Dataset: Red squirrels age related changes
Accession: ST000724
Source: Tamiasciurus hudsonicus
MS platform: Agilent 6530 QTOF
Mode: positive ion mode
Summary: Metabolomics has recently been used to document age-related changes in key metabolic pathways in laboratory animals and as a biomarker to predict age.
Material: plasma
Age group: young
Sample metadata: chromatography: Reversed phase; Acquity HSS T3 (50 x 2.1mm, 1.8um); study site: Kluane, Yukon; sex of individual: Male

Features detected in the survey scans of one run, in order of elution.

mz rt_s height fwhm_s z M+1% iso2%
758.222 1625 2.9e3 7 1 68 69
638.571 1626 1.8e4 7 1 42 14
330.250 1626 6.5e3 7 2 48 -
339.289 1626 4.0e3 7 1 26 -
701.488 1626 3.0e3 6 1 57 50
603.535 1627 1.8e4 6 1 45 13
666.607 1627 1.3e4 8 - - -
652.587 1627 4.2e3 7 1 49 20
659.504 1627 3.3e3 9 1 48 -
155.003 1627 3.9e3 233 - - -
810.595 1627 2.7e3 23 - - -
668.541 1628 5.9e3 7 - - -
693.544 1628 4.2e3 9 1 52 -
803.691 1629 4.4e3 10 - - -
823.666 1631 7.9e3 8 1 51 20
420.319 1632 5.6e3 8 2 56 -
370.355 1635 5.4e3 80 1 22 -
185.989 1635 2.9e3 6 - - -
158.998 1637 2.9e3 23 - - -
827.702 1638 4.5e3 23 1 57 -
866.664 1639 1.6e4 9 1 58 -
185.109 1639 2.7e3 28 - - -
888.647 1640 6.4e3 8 1 56 -
452.809 1640 3.3e3 9 2 68 -
167.069 1640 3.0e3 23 - - -
868.674 1641 3.3e3 9 - - -
214.988 1642 2.9e3 124 - - -
305.017 1644 2.8e3 35 - - -
864.645 1646 1.9e4 8 1 54 -
129.030 1646 2.7e3 98 - - -
922.602 1647 3.1e3 9 1 56 54
440.808 1647 7.5e3 9 2 61 -
676.620 1648 4.0e3 9 1 48 -
272.949 1648 2.8e3 70 - - -
147.954 1651 2.8e3 52 - - -
631.529 1652 3.0e3 8 - - -
604.603 1656 4.9e3 8 1 56 -
622.614 1656 8.7e3 7 1 45 -
890.659 1659 2.7e3 11 - - -
602.369 1661 3.0e3 10 2 72 -
610.351 1661 3.8e3 10 2 65 -
589.518 1662 2.8e3 8 1 50 -
305.019 1663 2.9e3 15 - - -
305.017 1669 2.8e3 6 - - -
185.988 1669 2.7e3 124 - - -
376.313 1670 3.4e3 8 1 38 -
188.979 1671 2.7e3 44 - - -
185.110 1672 2.9e3 24 - - -
670.565 1674 1.5e4 30 - - -
683.536 1675 5.2e3 5 1 49 -
837.682 1679 6.3e3 9 1 54 25
427.327 1680 5.6e3 10 1 17 -
619.528 1683 8.9e3 7 1 39 -
633.509 1684 3.2e3 11 1 48 -
881.756 1688 6.3e3 130 - - -
185.111 1691 3.0e3 29 - - -
646.611 1693 5.8e3 8 - - -
158.999 1694 3.4e3 51 - - -
647.614 1694 3.2e3 8 - - -
305.018 1694 2.8e3 26 - - -
633.507 1698 1.4e4 9 - - -
954.762 1699 3.5e3 77 - - -
634.509 1700 6.0e3 9 1 29 -
668.651 1701 3.1e3 9 - - -
690.634 1702 8.4e3 9 1 49 20
953.759 1702 5.5e3 71 - - -
848.589 1709 2.7e3 8 1 46 -
636.629 1710 3.6e3 9 1 55 -
847.589 1710 4.0e3 8 - - -
658.612 1711 1.7e4 8 1 47 13
844.680 1715 5.0e3 13 1 59 -
903.743 1715 1.7e4 78 - - -
205.987 1717 2.8e3 33 - - -
929.761 1718 7.3e3 102 - - -
185.111 1721 3.0e3 29 - - -
167.070 1722 3.9e3 78 - - -
158.999 1723 3.0e3 27 - - -
904.747 1723 1.1e4 76 - - -
659.525 1725 6.5e3 11 1 47 22
305.021 1732 2.9e3 9 - - -
829.714 1738 2.7e3 14 - - -
629.550 1740 2.8e3 10 1 39 -
185.111 1747 2.8e3 5 - - -
894.700 1752 3.5e3 14 1 74 -
305.019 1753 2.9e3 34 - - -
950.731 1754 3.1e3 50 - - -
670.565 1757 2.7e3 45 - - -
685.540 1758 3.6e3 19 1 48 -
929.779 1759 5.2e3 34 - - -
949.728 1759 4.5e3 49 - - -
454.825 1760 2.8e3 14 2 71 -
870.697 1762 9.9e3 13 1 56 21
892.681 1763 3.5e3 13 - - -
629.549 1766 6.1e3 9 1 48 16
685.431 1766 4.8e3 10 1 48 -
650.645 1776 4.7e3 9 1 53 -
928.830 1777 3.1e3 54 - - -
632.630 1777 3.0e3 7 1 49 17
